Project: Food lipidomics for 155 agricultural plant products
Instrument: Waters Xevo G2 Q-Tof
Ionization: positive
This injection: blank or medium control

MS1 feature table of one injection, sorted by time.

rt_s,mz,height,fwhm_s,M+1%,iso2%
426,419.322,2.8e2,2,-,-
426,450.363,2.5e2,4,-,-
426,130.048,1.9e2,2,-,-
426,183.139,3.5e2,2,-,-
426,158.155,3.4e2,2,-,-
427,156.136,2.3e2,3,-,-
427,163.136,2.7e2,2,-,-
427,191.072,2.1e2,2,-,-
427,199.171,4.2e2,3,-,-
428,427.365,3.4e2,4,-,-
428,419.317,2.7e2,3,-,-
428,125.106,2.5e2,3,-,-
428,279.158,6.4e2,2,-,-
428,128.109,4.6e2,2,-,-
429,206.154,2.4e2,5,-,-
429,226.191,1.9e2,2,-,-
429,327.076,2.1e2,2,-,-
429,260.198,2.0e2,2,-,-
429,183.148,5.2e2,5,-,-
430,301.224,6.6e2,1,-,-
430,198.163,2.4e2,2,-,-
430,128.105,2.3e2,1,-,-
430,427.387,4.4e2,1,-,-
430,139.123,3.9e2,2,-,-
430,195.137,2.7e2,2,-,-
430,151.126,2.3e2,3,-,-
430,183.154,4.0e2,2,-,-
430,209.072,2.6e2,2,-,-
431,129.104,3.9e2,6,-,-
431,338.338,4.6e2,4,-,-
431,128.108,4.5e2,2,-,-
432,301.210,6.4e2,2,-,-
432,450.356,4.7e2,2,-,-
432,279.154,4.2e2,2,-,-
432,151.120,3.5e2,4,-,-
432,137.110,3.2e2,1,-,-
432,195.133,2.0e2,1,-,-
432,125.106,3.3e2,3,-,-
432,519.295,2.5e2,1,-,-
432,428.383,3.0e2,3,-,-
433,279.163,5.8e2,2,-,-
433,219.175,3.5e2,3,-,-
433,151.125,5.9e2,1,-,-
433,129.107,2.7e2,2,-,-
434,371.327,2.2e2,2,-,-
434,177.057,2.0e2,2,-,-
434,111.091,3.6e2,2,-,-
434,413.270,2.6e2,3,-,-
434,153.130,3.4e2,3,-,-
434,413.261,3.2e2,4,-,-
434,219.170,3.0e2,2,-,-
435,209.084,2.5e2,6,-,-
435,301.220,6.6e2,3,-,-
435,207.163,3.7e2,2,-,-
435,137.106,3.6e2,2,-,-
435,191.072,2.2e2,2,-,-
435,727.673,2.0e2,2,-,-
435,183.147,6.0e2,9,-,-
435,251.180,4.5e2,2,-,-
436,209.079,4.1e2,1,-,-
436,171.133,3.1e2,1,-,-
436,1021.316,2.2e2,1,-,-
436,251.136,2.0e2,3,-,-
437,139.123,4.7e2,11,-,-
437,142.121,4.0e2,1,-,-
437,338.349,3.8e2,4,-,-
437,235.178,2.4e2,2,-,-
437,392.294,5.0e2,4,-,-
437,984.293,5.4e2,4,-,-
438,1022.310,4.0e2,2,-,-
438,125.106,3.7e2,3,-,-
438,301.213,5.4e2,2,-,-
439,171.149,5.8e2,5,-,-
439,207.158,2.8e2,3,-,-
439,371.318,2.7e2,2,-,-
439,985.263,2.2e2,2,-,-
439,427.376,5.0e2,5,-,-
439,171.133,2.1e2,2,-,-
439,185.116,2.0e2,2,-,-
439,985.292,3.4e2,3,-,-
439,183.155,3.2e2,3,-,-
439,419.322,3.1e2,4,-,-
440,155.119,3.7e2,2,-,-
440,219.174,3.1e2,3,-,-
440,111.093,2.9e2,4,-,-
440,740.690,4.9e2,2,-,-
440,199.167,3.0e2,1,-,-
440,114.091,2.1e2,5,-,-
441,436.340,2.2e2,2,-,-
441,427.386,5.6e2,3,-,-
441,338.344,4.1e2,2,-,-
441,219.179,2.3e2,2,-,-
441,142.126,3.8e2,2,-,-
441,155.115,3.1e2,3,-,-
441,199.180,2.6e2,3,-,-
442,690.502,4.0e2,2,-,-
442,752.689,2.1e2,3,-,-
443,199.169,3.5e2,5,-,-
443,338.335,2.0e2,2,-,-
444,393.289,3.6e2,2,-,-
444,207.165,2.7e2,4,-,-
444,392.281,4.2e2,1,-,-
444,450.357,3.3e2,4,-,-
444,170.155,2.1e2,2,-,-
444,151.097,2.0e2,3,-,-
444,156.109,1.9e2,3,-,-
444,128.108,3.9e2,6,-,-
444,155.119,2.3e2,3,-,-
444,427.377,5.3e2,2,-,-
444,279.160,4.4e2,2,-,-
444,209.081,3.6e2,5,-,-
445,183.141,2.8e2,2,-,-
445,449.336,2.4e2,2,-,-
445,234.050,2.4e2,3,-,-
445,158.151,5.0e2,1,-,-
445,207.158,4.0e2,2,-,-
445,195.122,3.5e2,3,-,-
445,708.720,2.3e2,2,-,-
445,219.176,4.8e2,2,-,-
445,924.302,4.5e2,3,-,-
446,237.174,4.4e2,1,-,-
446,265.147,2.3e2,2,-,-
446,157.137,2.1e2,3,-,-
446,167.036,6.3e2,7,-,-
446,392.281,5.0e2,2,-,-
446,198.159,2.5e2,4,-,-
447,156.136,2.8e2,2,-,-
447,413.262,2.1e2,1,-,-
447,129.101,2.3e2,4,-,-
447,158.156,4.4e2,2,-,-
447,781.706,3.9e2,1,-,-
447,283.187,2.0e2,1,-,-
447,419.306,5.7e2,2,-,-
447,279.164,5.6e2,2,-,-
447,392.293,3.7e2,2,-,-
447,206.155,2.1e2,2,-,-
448,920.322,3.4e2,1,-,-
448,450.357,2.5e2,3,-,-
448,428.379,2.4e2,3,-,-
448,752.731,2.2e2,3,-,-
448,149.022,6.1e2,3,-,-
448,177.053,3.8e2,2,-,-
448,248.163,3.6e2,3,-,-
448,338.350,4.0e2,4,-,-
448,167.033,3.2e2,5,-,-
448,209.080,2.7e2,3,-,-
448,139.127,4.2e2,4,-,-
449,427.378,6.7e2,5,-,-
449,436.331,3.2e2,2,-,-
449,241.202,4.0e2,2,-,-
449,129.067,4.8e2,2,-,-
449,183.151,3.7e2,6,-,-
449,450.366,2.4e2,4,-,-
450,740.668,4.9e2,1,-,-
450,183.141,2.6e2,3,-,-
450,517.293,2.1e2,2,-,-
450,111.092,2.3e2,3,-,-
450,871.564,2.1e2,2,-,-
450,151.122,3.2e2,3,-,-
450,413.276,3.0e2,2,-,-
450,285.219,2.1e2,2,-,-
451,450.347,2.8e2,2,-,-
451,155.116,2.4e2,4,-,-
451,199.175,4.0e2,3,-,-
451,137.107,2.6e2,3,-,-
451,156.141,2.3e2,4,-,-
451,808.711,2.2e2,3,-,-
451,392.296,4.7e2,2,-,-
451,139.119,2.4e2,2,-,-
451,782.698,2.4e2,2,-,-
452,338.341,3.8e2,2,-,-
452,740.658,2.8e2,2,-,-
452,141.100,2.4e2,2,-,-
452,428.381,2.0e2,2,-,-
452,450.353,5.4e2,2,-,-
452,125.107,2.9e2,1,-,-
452,155.111,2.5e2,2,-,-
453,301.213,4.8e2,2,-,-
453,139.126,4.6e2,2,-,-
453,151.125,5.3e2,2,-,-
454,279.160,6.4e2,5,-,-
454,142.120,3.0e2,3,-,-
454,171.155,6.5e2,2,-,-
454,283.207,3.9e2,2,-,-
454,428.379,5.3e2,2,-,-
454,183.150,3.9e2,6,-,-
455,419.309,3.5e2,2,-,-
455,156.109,3.2e2,3,-,-
455,155.121,2.2e2,1,-,-
455,392.283,5.4e2,5,-,-
455,199.169,4.6e2,6,-,-
455,338.345,2.5e2,2,-,-
455,207.164,4.0e2,3,-,-
455,279.095,3.0e2,2,-,-
455,413.271,2.6e2,4,-,-
456,241.204,4.7e2,2,-,-
456,327.075,2.8e2,2,-,-
456,155.117,2.0e2,2,-,-
456,139.122,5.9e2,3,-,-
456,128.108,4.7e2,2,-,-
